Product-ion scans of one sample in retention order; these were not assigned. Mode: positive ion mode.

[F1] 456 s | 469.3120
mz,RelativeIntensity
81.0732,5.03
95.0833,5.33
113.1334,3.05
121.1019,3.35
136.1203,3.05
144.0874,3.81
153.0203,4.88
159.0898,4.12
192.1925,3.66
207.1145,3.81
211.0982,3.66
216.0934,3.05
237.2204,4.57
283.1736,3.66
324.7197,3.96
325.2479,3.20
365.8834,3.66
406.3184,4.72
411.3091,5.33
421.3735,3.20
450.3797,3.20
466.3264,6.86
466.3936,3.51
466.4615,5.03
466.5268,8.39
467.3614,8.23
467.7880,4.57
469.3172,100.00

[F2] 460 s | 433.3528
mz,RelativeIntensity
89.0574,2.23
98.9843,16.85
120.0805,16.42
121.0834,6.17
150.0640,2.27
166.0870,28.08
167.0888,9.60
283.2281,4.54
283.2645,100.00
284.2336,2.62
284.2681,18.86
285.2727,3.69
431.2981,2.27
431.3362,5.32

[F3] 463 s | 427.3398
mz,RelativeIntensity
95.0845,1.34
120.0797,15.03
121.0874,0.76
131.0470,1.09
149.0587,0.73
166.0862,21.97
167.0894,0.51
266.2734,0.51
277.3179,0.50
384.3313,0.79
425.1538,0.59
427.3394,100.00

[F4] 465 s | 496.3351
mz,RelativeIntensity
98.9848,41.47
101.0695,45.17
133.0875,29.62
149.1348,19.26
167.0961,24.43
195.1356,72.55
213.1469,100.00
214.1509,24.43
232.1388,32.58
237.2501,19.26
262.2513,36.28
263.2662,49.61
264.2866,28.15
267.1637,20.73
276.1440,28.15
278.2163,20.73
283.2657,27.40
426.1156,20.73
430.4199,19.26
431.3352,20.00
435.3622,22.21
455.1997,21.48
457.3421,31.83
460.2800,26.66
478.4394,34.07
479.4191,27.40
485.3324,45.17
494.5676,43.71

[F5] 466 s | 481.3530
mz,RelativeIntensity
86.0954,3.00
89.0550,3.26
93.0670,4.30
101.0691,3.78
126.0616,2.74
128.0403,2.61
135.1171,2.87
159.0923,3.65
160.0941,2.74
165.1606,3.91
195.0897,2.09
240.0540,2.48
252.1544,2.61
268.1758,3.00
302.2172,5.47
331.3416,2.87
364.2814,2.61
365.1819,3.13
376.3879,3.26
401.6607,4.69
439.3638,2.22
445.0802,2.87
453.8975,5.08
478.5021,3.13
479.4103,3.26
481.3504,100.00

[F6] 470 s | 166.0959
mz,RelativeIntensity
124.0846,40.33
125.0856,8.22
148.0896,7.01
166.0966,100.00

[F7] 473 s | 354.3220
mz,RelativeIntensity
75.0283,15.01
77.0039,8.62
89.0404,7.35
95.0839,10.54
97.0452,7.03
99.0626,9.27
113.0763,7.99
114.0736,9.91
117.0696,7.67
131.0901,27.81
136.1187,7.67
146.1055,7.67
147.0793,25.56
205.1594,7.67
225.1596,7.67
247.2084,7.67
248.9944,8.95
272.2485,7.67
295.2775,10.54
296.2909,8.31
313.2930,33.54
315.2995,7.35
317.3195,9.58
321.2814,11.18
327.2423,7.03
331.3041,100.00
334.3938,7.03
354.3194,85.64

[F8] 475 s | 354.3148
mz,RelativeIntensity
77.0051,4.61
78.0071,3.95
79.0211,4.35
85.0434,3.69
93.0364,3.82
95.0172,4.35
107.0507,7.51
111.1186,3.82
113.0825,4.61
117.0735,5.53
127.1103,3.95
131.0883,16.08
166.0966,3.82
167.1772,4.08
170.1992,4.35
184.0751,6.72
296.2837,4.08
303.2996,4.48
313.2913,13.96
314.2968,5.93
326.7557,4.35
331.3057,100.00
332.3043,4.08
332.3250,4.35
333.3087,5.66
338.3443,5.14
349.3119,13.70
354.3194,35.84

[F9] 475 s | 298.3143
mz,RelativeIntensity
84.0823,9.25
151.0742,6.17
153.1600,5.14
155.1392,7.71
248.9863,10.03
254.9053,9.00
256.2617,100.00
257.0877,8.48
257.2635,15.16
296.2647,4.63
298.3102,62.74

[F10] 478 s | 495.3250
mz,RelativeIntensity
80.0581,2.71
89.0600,5.37
95.0867,2.77
98.9819,3.14
109.1017,2.61
121.1006,2.29
133.0865,6.44
177.1141,4.26
221.1421,2.18
252.2664,16.28
262.2546,2.61
264.2689,100.00
265.2679,9.16
280.2668,2.98
282.2791,20.75
311.2970,26.66
312.3023,3.19
313.2990,2.61
397.3205,2.71
432.4128,4.58
450.4354,5.11
462.4289,6.71
463.4337,2.08
476.4009,5.91
480.4420,56.30
481.4472,5.91
493.2602,2.13
495.3271,41.19

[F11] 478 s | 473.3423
mz,RelativeIntensity
83.0860,5.99
87.0457,5.07
89.0570,11.75
91.0754,5.53
98.9809,10.60
111.0787,7.60
111.1189,6.45
121.0163,7.84
124.0747,7.60
133.0850,12.45
172.1705,5.53
174.1326,5.30
177.1067,5.30
264.2640,8.29
265.2716,5.76
282.2804,5.53
285.2566,5.76
309.0907,6.68
311.2917,100.00
312.2985,19.13
313.2952,6.22
355.2307,6.22
454.4220,25.12
455.3682,5.53
455.4230,9.91
470.3653,16.13
471.3351,25.81
473.3352,14.28

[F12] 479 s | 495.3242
mz,RelativeIntensity
83.0860,2.39
96.0805,2.52
98.9852,4.43
121.1007,3.00
133.0863,3.52
163.1482,2.30
181.1589,2.82
252.2686,9.47
262.2542,2.48
264.2696,100.00
265.2712,6.78
282.2801,23.47
283.2812,2.74
311.2937,9.00
312.2971,5.22
432.4264,6.39
433.4298,2.35
462.4310,6.13
476.4144,5.43
477.4205,2.43
480.4410,60.74
481.4457,4.82
495.3219,45.02

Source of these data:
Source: Homo sapiens
Acquired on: maXis
Study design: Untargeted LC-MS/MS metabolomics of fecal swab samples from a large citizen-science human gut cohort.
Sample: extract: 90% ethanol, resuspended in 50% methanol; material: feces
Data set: AmericanGut3K dataset
